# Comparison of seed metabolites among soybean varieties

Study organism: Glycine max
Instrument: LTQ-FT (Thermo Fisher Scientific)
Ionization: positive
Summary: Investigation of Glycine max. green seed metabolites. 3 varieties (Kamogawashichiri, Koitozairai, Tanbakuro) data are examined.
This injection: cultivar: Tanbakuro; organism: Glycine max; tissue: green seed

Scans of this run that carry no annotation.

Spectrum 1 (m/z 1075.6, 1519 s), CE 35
405.4 18
422.8 4
423.5 61
441.4 30
555.1 5
581.4 66
599.2 77
617.0 8
731.4 6
737.1 11
748.9 22
766.1 4
767.0 6
929.1 100

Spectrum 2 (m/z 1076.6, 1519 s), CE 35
405.3 13
423.4 68
424.4 9
441.3 30
581.4 49
582.5 8
599.2 60
600.3 11
737.2 12
748.9 22
750.1 6
767.1 6
929.2 100
930.2 19

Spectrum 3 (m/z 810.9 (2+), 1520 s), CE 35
666.1 15
680.1 61
681.0 13
722.6 15
736.6 100
737.6 18
787.8 10
788.6 13
793.6 9
1065.5 7
1164.6 16
1165.5 13
1221.6 9
1222.6 8

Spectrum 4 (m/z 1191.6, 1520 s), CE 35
421.4 23
457.3 27
553.4 32
567.7 18
581.5 21
597.7 34
615.4 100
617.5 20
853.2 18
1026.1 22
1074.2 40
1087.2 18
1101.4 47
1102.7 31

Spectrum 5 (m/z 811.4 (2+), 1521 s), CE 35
666.1 15
680.1 48
681.1 14
722.7 16
727.7 5
736.6 100
737.6 25
788.1 16
793.8 6
1065.5 8
1164.6 21
1165.6 12
1221.7 7
1222.6 7

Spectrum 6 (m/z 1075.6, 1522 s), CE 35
403.4 3
405.5 16
423.3 77
441.3 37
555.5 3
581.3 72
599.3 81
605.2 3
731.4 4
737.2 10
748.8 22
767.1 5
928.5 10
929.2 100

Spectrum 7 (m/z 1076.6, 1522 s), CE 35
405.4 16
423.3 66
424.4 14
441.3 24
581.3 48
582.3 14
599.3 64
600.3 18
731.2 7
737.2 5
748.9 28
767.1 5
929.1 100
930.2 24

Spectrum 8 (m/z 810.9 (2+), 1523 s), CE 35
666.2 13
680.1 57
681.1 9
722.6 12
723.5 7
736.7 100
737.5 18
788.0 8
788.7 6
793.6 7
1164.6 20
1165.6 10
1221.6 7
1222.6 6

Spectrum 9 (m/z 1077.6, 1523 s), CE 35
405.4 13
423.3 59
424.5 17
441.3 20
442.3 10
581.4 46
582.3 21
599.2 55
600.3 21
749.0 26
750.1 10
929.2 100
930.1 50
931.1 10

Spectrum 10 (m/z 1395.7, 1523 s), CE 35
421.5 21
457.2 67
471.5 28
579.3 35
597.3 58
615.2 100
728.9 20
788.2 71
895.1 64
948.5 27
1053.0 39
1232.9 58
1247.4 30
1297.3 28

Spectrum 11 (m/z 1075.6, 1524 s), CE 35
365.6 8
405.4 19
423.4 79
441.3 33
555.1 6
581.5 82
599.2 100
731.2 9
737.1 12
748.9 16
766.9 6
781.3 6
928.6 15
929.3 85

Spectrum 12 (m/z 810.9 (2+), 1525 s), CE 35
666.2 14
680.1 57
681.2 11
722.7 15
736.6 100
737.6 22
787.8 9
788.6 11
793.2 9
794.0 6
1065.5 9
1164.6 17
1165.6 13
1221.7 9

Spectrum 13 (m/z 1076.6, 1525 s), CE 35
405.6 9
423.4 78
424.5 20
441.2 31
442.5 8
581.3 54
582.3 19
599.2 59
600.2 24
748.2 9
748.9 16
749.5 10
929.1 100
930.2 32

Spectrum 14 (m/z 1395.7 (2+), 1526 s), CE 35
404.6 37
435.3 85
439.3 53
457.6 95
579.6 33
597.4 74
615.3 50
632.9 29
648.5 74
975.2 61
1233.2 59
1314.1 78
1374.0 100
1622.5 38

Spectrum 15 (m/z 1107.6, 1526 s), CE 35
403.6 22
421.4 74
439.4 62
457.2 24
553.5 18
579.4 19
597.5 51
615.4 100
945.0 29
973.9 27
1046.6 22
1051.7 35
1078.9 28
1091.6 29

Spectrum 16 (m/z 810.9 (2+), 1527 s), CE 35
665.9 9
666.6 8
679.9 37
680.6 31
722.7 14
736.6 100
737.6 20
787.9 9
788.6 8
1065.6 9
1164.6 18
1165.6 14
1221.6 10
1222.6 6

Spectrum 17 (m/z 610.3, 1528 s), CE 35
195.2 14
236.2 9
365.2 12
366.4 5
368.2 12
396.5 11
397.3 96
398.3 23
436.2 14
448.3 100
449.3 25
450.4 4
577.4 23
578.4 10

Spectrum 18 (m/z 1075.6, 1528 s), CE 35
301.5 6
377.1 6
405.5 13
423.5 64
441.3 36
537.3 6
581.3 55
599.3 46
748.4 23
749.2 13
781.1 6
824.6 6
912.9 6
929.2 100

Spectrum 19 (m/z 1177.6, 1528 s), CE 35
405.2 24
423.4 89
424.5 13
581.4 100
598.9 21
599.6 11
602.9 9
783.2 13
800.3 9
810.7 18
827.5 9
1015.2 11
1081.7 9
1102.2 11

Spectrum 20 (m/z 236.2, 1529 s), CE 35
86.1 100
87.2 6

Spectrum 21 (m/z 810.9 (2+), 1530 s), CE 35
666.1 19
680.1 59
681.1 11
722.4 9
723.1 13
736.6 100
737.4 13
788.2 15
793.1 7
1065.5 7
1164.6 19
1165.6 12
1221.7 8
1222.6 5

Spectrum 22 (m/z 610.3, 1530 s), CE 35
195.2 18
236.1 7
365.2 14
366.2 6
368.2 9
396.5 10
397.3 99
398.3 26
436.2 12
448.3 100
449.4 24
577.3 24
578.3 8
591.3 5

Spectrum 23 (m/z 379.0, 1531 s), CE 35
308.3 1
310.0 100
311.1 14
312.1 23

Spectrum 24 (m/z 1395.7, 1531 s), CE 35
421.5 23
439.1 59
441.2 38
457.5 72
579.4 31
597.3 33
615.4 100
633.3 31
813.1 38
826.8 23
903.3 32
1233.0 45
1314.1 44
1324.7 56

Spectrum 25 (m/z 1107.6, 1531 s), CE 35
421.5 47
439.3 44
457.2 35
535.4 14
571.3 24
589.1 14
597.4 50
615.3 100
637.5 14
764.8 17
863.5 13
945.2 32
997.5 15
1009.0 14

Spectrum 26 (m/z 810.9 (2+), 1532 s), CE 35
666.1 21
679.8 34
680.6 35
722.5 7
723.1 11
727.7 6
736.6 100
737.6 25
788.3 17
793.6 9
1065.6 8
1164.6 17
1165.6 10
1221.6 10

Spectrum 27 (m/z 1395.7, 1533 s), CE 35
439.8 36
457.2 30
537.5 9
551.5 12
597.4 19
615.3 100
633.3 20
877.1 9
1209.7 22
1233.1 29
1250.7 16
1252.7 13
1313.3 14
1349.8 8

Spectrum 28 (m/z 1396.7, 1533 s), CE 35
421.4 26
439.5 23
457.1 10
579.7 12
597.2 23
615.4 100
616.4 17
633.1 58
812.8 10
841.9 16
975.2 22
976.3 9
1232.8 27
1313.7 10

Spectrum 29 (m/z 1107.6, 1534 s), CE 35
403.5 12
421.4 46
439.3 64
457.2 37
535.4 13
553.2 13
571.1 13
579.6 16
597.2 38
615.3 100
633.1 10
729.3 14
945.1 26
1047.5 9

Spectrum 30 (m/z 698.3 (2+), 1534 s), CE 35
229.3 41
285.2 35
351.1 36
436.2 24
451.3 24
455.1 67
534.4 66
567.5 78
586.6 37
637.7 25
661.4 57
679.5 100
681.7 78
990.2 51

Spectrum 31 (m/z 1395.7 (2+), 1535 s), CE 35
421.4 52
422.0 23
439.6 59
457.3 37
597.5 57
615.4 100
632.7 26
633.4 41
792.9 28
1233.0 32
1312.0 37
1313.9 41
1315.7 50
1814.9 70

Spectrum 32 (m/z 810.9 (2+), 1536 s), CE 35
666.1 20
679.9 34
680.5 36
722.6 15
727.7 7
736.6 100
737.6 16
788.2 14
1065.5 8
1066.5 6
1164.6 18
1165.6 12
1221.6 7
1222.7 6

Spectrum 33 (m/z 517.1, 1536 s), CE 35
269.1 100
270.1 16
431.2 12
432.1 3
473.2 2
499.1 5
500.1 2

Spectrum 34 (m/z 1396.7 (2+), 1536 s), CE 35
421.5 18
439.4 42
457.3 41
579.3 22
597.3 27
615.3 100
616.4 23
650.5 13
651.2 11
975.3 14
1000.0 9
1232.8 37
1313.7 14
1314.3 10

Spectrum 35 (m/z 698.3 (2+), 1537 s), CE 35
307.1 22
504.6 24
516.6 53
531.2 13
536.4 28
539.3 14
552.0 19
641.5 24
650.1 25
679.7 38
681.3 87
682.3 17
758.1 14
809.2 100

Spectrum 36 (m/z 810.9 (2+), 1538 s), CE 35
665.8 9
666.6 14
680.1 70
681.1 9
722.7 23
736.6 100
737.6 23
787.9 9
788.6 14
1065.5 10
1164.6 21
1165.6 10
1221.6 10
1222.7 7

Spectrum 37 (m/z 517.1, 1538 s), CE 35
269.2 100
270.2 13
431.2 11
432.2 2
473.2 2
499.1 5
500.1 1

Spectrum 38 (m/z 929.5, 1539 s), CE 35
365.4 6
405.5 28
423.5 100
424.4 15
441.3 31
515.2 5
555.4 30
573.2 55
581.4 75
582.4 13
599.3 73
695.4 7
713.4 12
731.2 33

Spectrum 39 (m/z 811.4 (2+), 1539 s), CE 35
666.1 16
680.1 55
681.1 11
722.7 13
736.7 100
737.6 22
788.1 14
789.1 6
793.6 7
1065.5 9
1164.6 18
1165.7 11
1221.6 9
1222.7 5

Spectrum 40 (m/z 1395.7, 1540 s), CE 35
421.3 26
439.2 28
457.3 23
533.5 64
579.0 35
597.6 39
615.5 100
632.8 30
765.0 49
811.9 26
946.7 46
1053.3 43
1107.2 29
1232.9 31

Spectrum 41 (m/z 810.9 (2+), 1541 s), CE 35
666.1 15
680.1 57
681.1 9
722.6 16
727.8 5
736.6 100
737.6 18
788.1 17
793.5 8
1065.6 8
1164.6 17
1165.6 13
1221.7 8
1222.6 5

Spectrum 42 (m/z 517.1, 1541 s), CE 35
269.2 100
270.2 18
431.2 13
432.2 2
473.2 2
474.1 1
499.0 5
500.2 1

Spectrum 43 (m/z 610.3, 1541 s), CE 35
195.2 17
236.1 10
365.3 12
366.2 8
368.3 8
397.3 100
398.3 21
436.3 14
448.3 98
449.3 24
450.3 6
577.4 23
578.4 7
591.4 4

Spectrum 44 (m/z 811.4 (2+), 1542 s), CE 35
666.1 18
679.8 34
680.6 39
722.6 14
736.6 100
737.6 20
788.0 13
788.9 6
793.7 11
1065.5 8
1164.6 21
1165.6 12
1221.7 7
1222.6 7

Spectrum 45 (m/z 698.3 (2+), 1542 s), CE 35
432.4 53
506.0 25
532.1 43
612.2 30
615.3 38
658.9 29
660.9 74
678.0 26
680.4 47
681.5 45
818.6 100
924.1 24
975.0 53
981.4 31

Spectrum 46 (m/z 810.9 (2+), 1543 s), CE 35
666.2 17
679.8 41
680.5 36
722.6 15
723.5 5
736.7 100
737.6 25
787.9 12
788.7 9
1065.5 10
1164.6 17
1165.6 12
1221.7 10
1222.7 6

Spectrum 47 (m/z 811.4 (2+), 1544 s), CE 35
666.2 14
680.2 58
681.1 12
722.7 16
727.6 5
736.7 100
737.5 14
738.2 6
788.2 19
793.3 9
1065.6 6
1164.6 20
1165.6 13
1221.6 7

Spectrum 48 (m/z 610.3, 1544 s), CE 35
195.2 17
236.2 9
365.3 14
368.3 10
395.4 4
396.5 9
397.3 96
398.2 27
399.3 4
436.2 12
448.3 100
449.3 23
577.4 23
578.4 6

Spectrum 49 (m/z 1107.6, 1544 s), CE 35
421.4 42
423.5 21
439.2 31
457.4 67
579.4 45
597.2 38
615.2 100
615.9 42
747.4 44
949.6 24
978.6 22
1051.7 29
1077.8 34
1078.8 25

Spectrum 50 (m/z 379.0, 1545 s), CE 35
310.0 100
311.0 12
312.0 27

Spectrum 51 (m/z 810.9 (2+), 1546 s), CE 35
665.9 16
666.6 14
680.1 97
681.1 21
722.7 24
736.4 94
737.1 100
788.2 28
793.3 17
1065.6 13
1164.6 25
1165.6 17
1221.6 14
1222.7 13

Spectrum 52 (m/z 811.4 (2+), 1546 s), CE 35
666.1 24
680.1 89
681.2 21
722.7 17
727.8 13
736.5 82
737.1 100
788.1 29
793.6 14
1065.5 14
1066.5 13
1164.6 30
1165.6 22
1222.5 12

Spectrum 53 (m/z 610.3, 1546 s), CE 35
195.2 17
236.2 7
365.2 12
366.4 5
368.3 11
395.4 5
396.6 10
397.3 100
398.3 27
436.2 14
448.2 100
449.2 23
577.3 22
578.4 13

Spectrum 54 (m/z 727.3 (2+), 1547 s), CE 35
235.2 5
271.2 8
331.1 7
487.1 11
564.2 5
597.7 5
648.9 6
685.8 5
708.5 10
829.7 9
961.6 5
991.1 100
992.2 5
1123.0 71

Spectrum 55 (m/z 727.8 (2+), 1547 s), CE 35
271.0 8
330.9 13
444.3 4
501.3 4
631.5 5
647.2 5
691.1 3
709.1 3
829.2 4
961.0 3
991.0 100
992.4 13
1123.1 59
1123.9 11

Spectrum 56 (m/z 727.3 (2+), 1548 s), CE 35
270.9 3
330.4 9
331.1 18
473.1 5
597.7 5
709.2 3
710.4 5
715.0 3
829.2 4
991.0 100
991.9 7
1122.5 10
1123.2 40
1124.1 2

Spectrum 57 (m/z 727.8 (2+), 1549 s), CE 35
270.7 5
330.4 6
331.1 13
597.9 2
629.6 2
646.9 2
649.0 4
667.1 3
781.1 2
829.0 4
991.1 100
992.2 10
1123.1 53
1124.3 6

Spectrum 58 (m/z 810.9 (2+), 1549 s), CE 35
665.9 11
666.7 10
679.9 33
680.6 30
722.4 10
723.2 7
727.9 7
736.6 100
737.6 18
788.2 18
1065.5 8
1164.6 17
1165.6 10
1221.6 10

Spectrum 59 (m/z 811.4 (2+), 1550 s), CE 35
665.8 9
666.5 10
679.8 34
680.6 33
722.7 16
736.6 100
737.6 23
788.2 19
793.2 7
1065.5 9
1164.6 20
1165.6 10
1221.6 8
1222.7 7

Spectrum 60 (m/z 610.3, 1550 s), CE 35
195.1 16
236.1 11
365.2 15
366.4 7
368.3 12
397.3 100
398.4 28
399.3 5
436.2 14
448.3 100
449.3 27
450.3 5
577.4 24
578.4 9

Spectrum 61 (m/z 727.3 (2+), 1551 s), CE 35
211.1 2
270.9 4
330.9 11
455.3 2
473.5 3
546.8 1
631.3 3
646.0 1
667.0 3
681.9 1
829.4 6
960.9 2
991.1 100
1123.0 51

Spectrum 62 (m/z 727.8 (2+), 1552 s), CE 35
270.8 7
330.8 17
613.3 1
631.2 2
648.7 4
780.9 1
829.1 5
973.1 3
990.4 6
991.2 100
992.2 8
1086.6 1
1123.0 57
1124.2 5

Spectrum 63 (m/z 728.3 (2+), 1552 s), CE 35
211.2 2
271.0 5
330.9 13
331.9 1
473.4 1
649.1 5
829.2 4
896.1 1
961.6 1
991.1 100
992.1 24
1123.0 52
1124.1 11
1128.5 1

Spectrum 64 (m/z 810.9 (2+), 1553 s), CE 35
665.9 13
666.6 11
679.8 41
680.6 38
722.5 12
736.6 100
737.5 20
787.9 8
788.7 8
793.3 7
1065.6 8
1164.6 21
1165.6 11
1221.5 10

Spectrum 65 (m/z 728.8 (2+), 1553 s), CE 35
270.9 4
330.4 9
331.0 19
463.7 5
556.2 4
829.2 5
830.1 4
881.7 3
991.1 100
992.1 86
993.2 13
1123.1 54
1124.1 46
1125.2 7

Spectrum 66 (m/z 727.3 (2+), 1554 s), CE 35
270.7 11
330.8 15
473.5 3
500.8 3
631.5 3
648.9 3
667.0 5
798.6 3
829.3 7
961.1 3
991.0 100
992.2 3
1122.6 10
1123.3 43

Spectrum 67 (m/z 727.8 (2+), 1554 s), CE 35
270.7 4
330.9 11
455.1 2
648.9 2
666.9 3
828.9 6
953.3 2
973.1 3
991.1 100
992.0 11
1086.9 2
1123.0 62
1124.2 7
1129.0 2

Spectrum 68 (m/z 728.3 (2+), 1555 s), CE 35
211.1 2
270.7 8
330.8 18
648.8 3
829.2 4
830.3 4
953.0 2
973.3 3
991.1 100
992.1 30
993.2 3
1123.1 49
1124.1 13
1129.5 2

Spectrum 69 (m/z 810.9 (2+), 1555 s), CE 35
666.2 22
680.1 71
681.0 11
722.7 16
736.6 100
737.6 15
788.2 19
793.2 7
794.2 6
1065.5 9
1066.6 5
1164.6 20
1165.5 11
1221.6 8

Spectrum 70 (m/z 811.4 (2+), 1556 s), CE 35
665.8 8
666.7 8
680.1 64
681.0 13
722.6 15
736.6 100
737.5 19
788.1 17
789.1 6
793.7 6
1065.5 10
1164.6 19
1165.6 9
1222.7 6

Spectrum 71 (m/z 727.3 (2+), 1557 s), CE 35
330.8 33
467.9 5
473.1 12
555.9 8
644.7 6
649.0 9
781.2 5
829.0 25
830.4 8
991.1 100
992.0 5
1123.0 39
1123.7 5
1129.0 5

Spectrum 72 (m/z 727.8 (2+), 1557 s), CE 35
270.9 10
330.8 24
459.3 8
490.6 5
556.2 11
564.9 7
646.2 9
829.1 9
991.1 100
992.2 29
1122.9 35
1123.5 14
1124.2 12
1128.6 11

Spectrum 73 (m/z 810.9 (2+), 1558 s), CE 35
666.1 19
680.1 64
681.1 14
722.7 13
736.7 100
737.7 21
787.9 10
788.6 10
793.2 7
1065.5 8
1164.6 22
1165.7 13
1221.6 8
1222.6 6

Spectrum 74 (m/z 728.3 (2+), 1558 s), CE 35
270.8 10
330.8 24
331.6 7
556.0 6
646.2 6
829.1 15
830.0 6
991.1 100
992.2 40
993.3 7
1123.1 35
1124.1 22
1129.1 6
1130.1 7

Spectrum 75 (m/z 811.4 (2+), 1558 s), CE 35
665.9 7
666.6 9
679.9 30
680.6 28
722.6 14
736.6 100
737.6 19
788.2 18
793.6 6
1065.6 8
1164.5 15
1165.6 9
1221.6 6
1222.6 6

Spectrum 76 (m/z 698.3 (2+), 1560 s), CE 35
421.0 45
517.6 15
523.4 39
553.5 44
599.5 18
633.2 17
680.5 35
681.3 17
812.9 15
823.4 14
974.7 48
975.3 100
976.2 35
1070.8 26

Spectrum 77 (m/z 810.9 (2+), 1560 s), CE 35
666.2 25
679.9 41
680.6 40
722.7 20
727.7 6
736.6 100
737.5 29
788.3 20
994.5 6
1065.6 12
1164.6 17
1165.6 15
1221.7 12
1222.8 6

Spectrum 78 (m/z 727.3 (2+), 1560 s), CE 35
330.9 33
455.6 34
487.9 34
556.4 28
558.0 25
558.8 42
597.7 51
644.6 75
707.8 22
923.6 21
991.0 100
992.2 27
1123.4 58
1129.0 24

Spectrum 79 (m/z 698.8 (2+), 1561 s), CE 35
289.3 12
421.1 7
422.2 7
457.3 8
519.3 8
616.9 12
633.1 13
666.0 12
813.2 15
895.3 11
975.1 100
976.2 18
1107.1 25
1108.1 15

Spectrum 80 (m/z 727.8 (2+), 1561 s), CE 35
331.8 19
467.7 46
587.5 15
631.3 16
645.5 23
646.4 17
649.5 15
684.3 20
691.2 21
709.5 21
710.6 17
991.1 100
1123.0 43
1130.2 16

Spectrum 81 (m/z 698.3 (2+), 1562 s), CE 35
421.1 13
505.1 10
517.7 18
553.4 9
617.8 10
633.3 12
680.7 13
814.3 17
975.1 100
975.8 31
976.5 28
1071.1 16
1107.0 36
1150.0 21

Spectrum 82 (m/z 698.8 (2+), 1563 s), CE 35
229.2 8
289.0 11
361.1 6
403.1 6
421.2 7
517.8 5
518.6 6
614.2 5
632.8 5
666.4 7
975.1 100
976.2 27
1107.0 21
1107.9 8

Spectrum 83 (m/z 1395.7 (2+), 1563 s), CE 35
403.3 18
421.3 56
439.3 59
535.1 15
579.4 24
597.4 83
615.4 100
633.1 37
709.3 16
895.2 14
1232.7 27
1313.5 15
1314.1 16
1814.1 17

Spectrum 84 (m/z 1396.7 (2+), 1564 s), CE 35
421.0 15
421.6 38
439.3 45
457.2 31
579.3 16
597.4 29
615.3 100
632.8 35
894.9 21
1232.9 27
1305.6 12
1313.9 22
1314.6 15
1815.5 24

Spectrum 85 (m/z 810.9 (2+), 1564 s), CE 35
666.1 15
680.1 55
681.0 13
722.7 15
727.7 7
736.6 100
737.6 20
787.9 9
793.1 8
1065.6 10
1164.6 19
1165.6 11
1221.7 9
1222.6 6

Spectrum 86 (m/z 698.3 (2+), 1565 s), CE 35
213.6 23
289.1 28
301.3 28
439.4 28
516.6 36
518.3 25
540.1 28
602.5 26
651.2 24
813.0 33
975.2 100
976.1 22
1106.7 27
1155.9 23

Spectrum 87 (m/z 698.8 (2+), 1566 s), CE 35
229.2 7
421.0 6
439.8 6
457.4 13
458.5 6
518.5 27
527.1 7
662.1 7
681.2 6
804.4 18
813.0 7
975.0 100
976.2 19
1107.3 16

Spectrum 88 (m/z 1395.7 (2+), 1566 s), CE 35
421.5 33
439.5 65
457.3 65
553.4 19
579.6 21
597.3 97
615.4 100
617.7 28
711.1 19
894.6 21
999.4 21
1233.0 27
1313.3 36
1314.1 30

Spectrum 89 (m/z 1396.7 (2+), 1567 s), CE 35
421.5 33
439.3 58
457.3 34
579.5 40
597.3 26
615.3 100
616.3 18
632.6 22
633.3 40
894.8 17
975.1 16
1233.3 29
1314.1 27
1814.5 33

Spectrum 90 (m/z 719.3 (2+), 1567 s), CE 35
270.7 5
331.0 12
458.6 11
473.6 4
507.5 6
557.1 6
629.2 4
829.1 26
830.2 4
961.3 5
975.0 100
1106.9 45
1107.7 11
1109.5 5

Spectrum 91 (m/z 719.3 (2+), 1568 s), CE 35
330.9 14
507.3 6
620.2 7
621.4 5
622.2 6
629.4 10
649.0 6
672.1 8
829.2 28
975.0 100
976.2 5
995.5 7
1106.9 44
1107.5 19
